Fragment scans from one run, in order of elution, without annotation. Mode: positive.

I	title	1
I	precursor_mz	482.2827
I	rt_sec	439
#M/Z	Rel. Int.
87.0441	6
89.0508	51
90.0541	9
91.0575	100
107.0614	8
109.0682	19
159.0837	30
160.0871	9
161.0904	97
162.0938	15
163.0972	70
177.0941	11
179.1010	32
181.1077	24
195.1043	7
197.1116	21
199.0767	5
199.1183	16
249.1332	7
251.1411	9
267.1444	26
268.1474	6
269.1512	35
271.1576	11
285.1544	12
286.1164	5
287.1203	5
287.1617	16
288.1230	9
289.1686	6
306.1331	5
357.1957	11
359.2002	5
375.2053	7
376.1669	5
447.1966	5
$$$$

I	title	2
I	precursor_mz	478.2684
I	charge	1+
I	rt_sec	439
#M/Z	Rel. Int.
87.0442	29
88.0475	8
89.0508	91
90.0542	13
91.0575	68
107.0614	17
109.0683	14
157.0771	29
158.0805	12
159.0838	100
160.0871	20
161.0904	87
162.0938	8
163.0971	20
175.0877	9
177.0942	34
178.0977	8
179.1009	30
181.1078	7
195.1048	23
197.0697	7
197.1115	20
247.1276	8
249.1339	9
263.1307	7
265.1379	31
266.1414	8
267.1445	36
269.1514	11
283.1485	14
284.1099	7
285.1134	7
285.1550	17
286.1164	10
353.1802	7
355.1888	10
$$$$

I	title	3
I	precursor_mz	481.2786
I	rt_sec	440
#M/Z	Rel. Int.
89.0508	55
90.0542	34
91.0575	100
107.0613	11
109.0683	18
158.0804	11
159.0837	29
160.0871	53
161.0904	90
162.0938	49
163.0971	50
177.0940	11
178.0976	17
179.1009	29
180.1042	16
181.1077	17
196.1080	12
197.1117	18
199.0762	18
199.1180	11
201.0825	12
217.0870	14
266.1411	16
267.1442	18
268.1480	29
269.1512	20
270.1547	14
285.1131	18
286.1584	13
287.1198	31
289.1266	16
305.1306	18
307.1370	11
356.1913	13
375.1637	15
393.1737	14
$$$$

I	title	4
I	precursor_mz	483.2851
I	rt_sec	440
#M/Z	Rel. Int.
89.0508	25
90.0542	28
91.0575	100
109.0683	19
160.0872	29
161.0904	56
162.0938	57
163.0972	71
178.0977	9
179.1009	19
180.1044	18
181.1079	23
197.1115	13
198.1149	12
199.0763	14
199.1182	15
201.0825	12
217.0868	10
219.0933	7
251.1415	7
268.1480	25
269.1514	21
270.1546	20
271.1577	11
286.1585	11
287.1204	17
287.1620	10
288.1649	9
289.1269	21
291.1327	6
305.1299	12
307.1370	12
358.1986	11
375.1631	8
377.1699	12
395.1804	10
$$$$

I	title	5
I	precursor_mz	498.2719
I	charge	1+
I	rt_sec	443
#M/Z	Rel. Int.
81.0701	43
89.0599	62
95.0494	38
95.0857	36
99.0441	34
107.0855	56
109.0649	46
109.1013	37
119.0855	43
121.0649	45
121.1013	46
123.0806	49
124.0759	50
133.0859	36
133.1011	38
135.0806	35
138.0913	37
145.1013	40
147.1171	35
149.0961	37
151.0757	42
155.0711	36
159.1171	35
164.1066	45
203.1065	33
208.1331	57
217.1222	38
385.1616	34
390.2287	100
403.1713	33
417.1849	40
431.1642	38
435.2010	37
445.1836	36
445.2337	38
463.1867	48
$$$$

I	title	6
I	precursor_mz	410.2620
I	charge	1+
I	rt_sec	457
#M/Z	Rel. Int.
91.0576	100
105.0733	58
107.0855	4
109.0686	7
119.0855	4
123.0838	58
135.0810	3
163.0972	90
181.1079	40
195.1235	14
199.1185	14
213.1340	42
253.1482	5
255.1380	3
269.1542	4
271.1579	21
283.1692	4
285.1740	4
297.1484	4
301.1801	3
303.1848	17
311.1638	4
315.1592	6
329.1745	9
333.1699	4
343.1543	4
347.1861	8
357.1695	8
357.2070	5
361.1652	5
375.1417	3
375.1801	16
375.2190	6
393.1517	3
393.1908	12
393.2313	3
$$$$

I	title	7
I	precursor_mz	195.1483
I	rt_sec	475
#M/Z	Rel. Int.
92.0574	1
101.0790	2
102.0802	2
103.0832	2
110.0682	2
111.0716	1
119.0493	2
120.0526	20
121.0550	54
122.0572	53
195.1472	100
$$$$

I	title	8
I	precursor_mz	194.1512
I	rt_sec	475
#M/Z	Rel. Int.
92.0575	2
100.0757	3
101.0790	5
102.0801	3
109.0648	2
110.0682	3
119.0493	19
120.0526	83
121.0549	100
$$$$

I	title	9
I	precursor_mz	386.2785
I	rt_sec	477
#M/Z	Rel. Int.
119.0492	26
120.0525	34
121.0551	17
122.0570	5
192.1383	44
193.1418	100
194.1445	96
195.1471	39
206.1540	7
224.1646	11
$$$$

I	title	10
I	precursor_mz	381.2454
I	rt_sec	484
#M/Z	Rel. Int.
79.0544	17
81.0701	33
83.0493	18
91.0543	15
93.0700	29
95.0492	19
95.0856	25
97.0649	16
105.0699	23
107.0856	26
109.0649	23
109.1013	21
119.0856	24
121.0650	18
121.1012	28
123.0806	28
131.0856	17
133.1013	25
135.0804	22
145.1012	20
147.0804	18
147.1175	16
149.0964	17
157.1015	17
159.1174	17
161.0963	18
171.1168	18
177.1273	17
184.1699	20
303.1617	17
331.1561	16
345.1716	16
346.1758	21
363.1790	15
364.1833	33
381.2473	100
$$$$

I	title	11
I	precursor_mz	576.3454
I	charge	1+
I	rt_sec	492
#M/Z	Rel. Int.
91.0575	44
109.0682	8
163.0972	100
181.1078	24
199.1183	13
253.1475	11
271.1581	30
289.1686	10
361.2085	12
379.2194	7
451.2582	2
$$$$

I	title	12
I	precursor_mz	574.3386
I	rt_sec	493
#M/Z	Rel. Int.
89.0510	10
89.0597	6
90.0542	4
91.0576	55
109.0685	11
133.0858	4
135.0807	2
158.1537	2
161.0905	46
162.0938	14
163.0972	100
179.1010	13
180.1041	4
181.1078	25
197.1117	5
199.1183	12
200.0798	2
201.0821	4
251.1413	8
253.1471	9
269.1515	22
270.1548	5
271.1579	20
287.1620	7
288.1239	3
289.1268	4
289.1683	7
290.1298	5
291.1330	4
359.2015	12
361.2081	6
377.2120	7
378.1736	3
379.2197	3
449.2521	3
466.2161	2
$$$$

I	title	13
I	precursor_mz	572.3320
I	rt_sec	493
#M/Z	Rel. Int.
89.0509	26
90.0542	8
91.0576	76
109.0686	13
159.0839	27
160.0873	11
161.0906	100
162.0939	20
163.0973	99
177.0938	6
179.1008	22
181.1079	26
197.1117	13
199.0766	10
199.1183	12
200.0800	6
201.0825	7
251.1412	15
253.1463	7
267.1450	17
269.1513	34
271.1582	17
285.1550	6
287.1212	7
287.1620	9
288.1234	9
289.1267	10
289.1690	5
290.1300	8
291.1335	6
357.1951	13
359.2016	12
375.2043	7
376.1679	6
377.2129	7
396.1853	6
$$$$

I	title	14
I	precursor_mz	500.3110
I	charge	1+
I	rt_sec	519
#M/Z	Rel. Int.
83.0493	2
91.0575	57
95.0492	2
95.0856	2
97.0650	4
105.0733	24
107.0857	2
109.0686	4
123.0838	27
163.0972	100
181.1078	27
195.1232	7
199.1183	8
213.1340	22
253.1471	8
271.1580	29
285.1747	3
303.1844	21
361.2076	5
393.2351	4
$$$$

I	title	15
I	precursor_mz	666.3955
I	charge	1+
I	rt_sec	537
#M/Z	Rel. Int.
91.0575	30
109.0684	4
155.0703	6
163.0972	100
181.1078	17
199.1181	8
253.1473	14
271.1580	25
289.1683	6
361.2084	16
379.2191	5
451.2580	3
469.2737	2
$$$$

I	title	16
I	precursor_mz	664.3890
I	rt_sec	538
#M/Z	Rel. Int.
81.0700	3
89.0508	6
89.0596	6
90.0544	3
91.0576	35
95.0492	3
95.0859	3
99.0442	4
107.0857	3
109.0683	6
121.1010	3
131.0858	3
133.0859	4
147.0806	3
161.0906	35
162.0938	12
163.0973	100
179.1015	5
181.1077	17
197.1125	3
199.1184	8
203.0893	3
251.1424	7
253.1465	10
269.1513	16
270.1547	4
271.1577	18
287.1621	3
289.1263	3
289.1685	5
290.1301	3
291.1336	4
359.2018	12
361.2089	9
377.2117	5
449.2529	4
$$$$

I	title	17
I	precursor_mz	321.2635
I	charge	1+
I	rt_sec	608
#M/Z	Rel. Int.
81.0690	3
85.1003	4
89.0588	22
93.0699	2
95.0845	4
105.0700	2
107.0856	4
109.0649	2
109.1013	4
119.0856	3
121.1012	3
123.1170	2
133.0860	8
133.1010	3
135.1169	2
145.1017	2
147.1171	3
173.1327	2
177.1266	2
191.1431	4
195.1227	6
219.1382	10
247.2175	3
261.2328	47
289.1826	3
289.2277	100
303.1954	3
303.2322	5
$$$$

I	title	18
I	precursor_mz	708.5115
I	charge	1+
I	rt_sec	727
#M/Z	Rel. Int.
91.0574	7
93.0542	2
164.8973	2
201.1824	2
225.0612	3
287.0083	4
301.0591	4
303.0581	2
327.0787	8
357.0673	3
359.0684	3
360.0664	3
362.0278	3
383.1415	29
434.0781	3
439.2033	59
495.2664	100
551.3280	52
554.0106	3
607.3909	53
663.4539	44
$$$$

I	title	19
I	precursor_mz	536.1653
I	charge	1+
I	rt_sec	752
#M/Z	Rel. Int.
91.0574	14
149.0450	17
167.0555	29
221.0844	3
223.0638	5
225.0432	4
239.0951	8
281.0511	13
283.0306	6
299.0619	100
344.9767	17
359.0287	9
415.0369	14
503.1083	5
$$$$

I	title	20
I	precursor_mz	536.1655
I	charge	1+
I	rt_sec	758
#M/Z	Rel. Int.
91.0574	11
149.0450	19
167.0555	26
221.0845	4
223.0638	5
225.0431	4
239.0951	8
281.0511	14
283.0306	6
299.0620	100
344.9767	16
359.0288	10
415.0370	16
503.1079	6
$$$$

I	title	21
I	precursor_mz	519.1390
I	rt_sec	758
#M/Z	Rel. Int.
85.1014	3
91.0575	23
149.0241	2
149.0451	20
167.0557	34
221.0843	3
223.0639	4
225.0440	6
239.0955	7
267.0003	2
281.0511	13
283.0306	11
299.0621	100
344.9773	23
359.0291	9
415.0375	10
$$$$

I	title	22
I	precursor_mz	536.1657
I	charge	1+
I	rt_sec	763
#M/Z	Rel. Int.
91.0575	14
149.0450	17
167.0556	27
221.0846	3
223.0640	5
225.0432	4
239.0952	8
281.0513	12
283.0308	6
299.0620	100
344.9769	16
359.0289	10
415.0372	14
503.1082	5
$$$$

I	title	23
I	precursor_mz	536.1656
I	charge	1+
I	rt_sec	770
#M/Z	Rel. Int.
91.0574	13
149.0451	15
167.0556	27
221.0841	3
223.0636	5
225.0436	5
239.0954	8
281.0509	13
283.0308	6
299.0620	100
344.9765	16
359.0290	10
415.0372	16
503.1072	5
$$$$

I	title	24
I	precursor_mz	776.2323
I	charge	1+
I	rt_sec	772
#M/Z	Rel. Int.
75.0264	2
91.0574	68
93.0366	3
114.0734	3
149.0449	14
167.0556	22
221.0835	2
223.0638	30
225.0430	24
227.0226	4
239.0949	6
266.9992	2
268.9786	11
281.0513	11
283.0305	5
285.0098	52
297.0828	8
299.0619	83
303.0203	11
324.9867	2
341.0181	6
342.9973	5
344.9767	5
355.0702	100
359.0288	61
371.1015	30
373.0811	12
415.0370	6
429.0888	25
445.1199	6
503.1052	3
$$$$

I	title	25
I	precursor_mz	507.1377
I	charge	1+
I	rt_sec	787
#M/Z	Rel. Int.
90.9607	4
90.9767	9
93.0243	5
150.9377	5
219.0659	7
233.0815	8
247.0980	6
307.9459	5
312.0279	7
349.2248	5
368.0916	20
371.1630	100
386.1022	7
427.4241	5
438.1526	10
439.1505	10
442.1549	16
443.1575	68
460.1692	17
461.1702	58
466.1730	8
484.1562	6
500.0490	6
$$$$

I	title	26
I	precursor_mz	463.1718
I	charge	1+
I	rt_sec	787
#M/Z	Rel. Int.
176.9996	4
178.9793	2
191.0159	3
203.0519	6
217.0673	5
231.0831	3
240.9619	4
254.9774	19
267.0838	3
268.9937	12
274.9663	2
281.0996	4
288.9822	4
301.1613	4
313.0209	2
327.0354	3
341.0518	3
345.0489	2
360.0292	3
363.0665	3
365.0854	4
369.0819	4
379.1023	6
381.0799	7
383.0975	60
395.0973	4
397.1134	46
399.1347	2
401.1090	3
417.1405	20
422.1427	10
435.1502	30
440.1555	100
458.1659	30
463.1715	8
$$$$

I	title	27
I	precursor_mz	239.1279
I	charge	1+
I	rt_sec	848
#M/Z	Rel. Int.
81.0701	19
89.0598	100
93.0698	26
95.0491	20
95.0856	23
105.0336	62
105.0698	21
107.0856	33
109.0650	23
109.1012	19
119.0855	34
121.1014	19
123.0801	27
133.0649	15
133.0862	48
133.1013	47
135.0804	16
137.0961	20
139.0755	18
147.0807	21
147.1171	22
151.0753	22
151.1119	17
159.1174	19
161.0963	34
163.0754	67
165.0910	31
175.1123	43
177.1279	16
179.0703	18
179.1066	46
193.0860	20
193.1220	52
203.1069	29
221.1165	72
221.1535	21
$$$$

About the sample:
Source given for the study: environmental samples
Instrument: Q Exactive
Study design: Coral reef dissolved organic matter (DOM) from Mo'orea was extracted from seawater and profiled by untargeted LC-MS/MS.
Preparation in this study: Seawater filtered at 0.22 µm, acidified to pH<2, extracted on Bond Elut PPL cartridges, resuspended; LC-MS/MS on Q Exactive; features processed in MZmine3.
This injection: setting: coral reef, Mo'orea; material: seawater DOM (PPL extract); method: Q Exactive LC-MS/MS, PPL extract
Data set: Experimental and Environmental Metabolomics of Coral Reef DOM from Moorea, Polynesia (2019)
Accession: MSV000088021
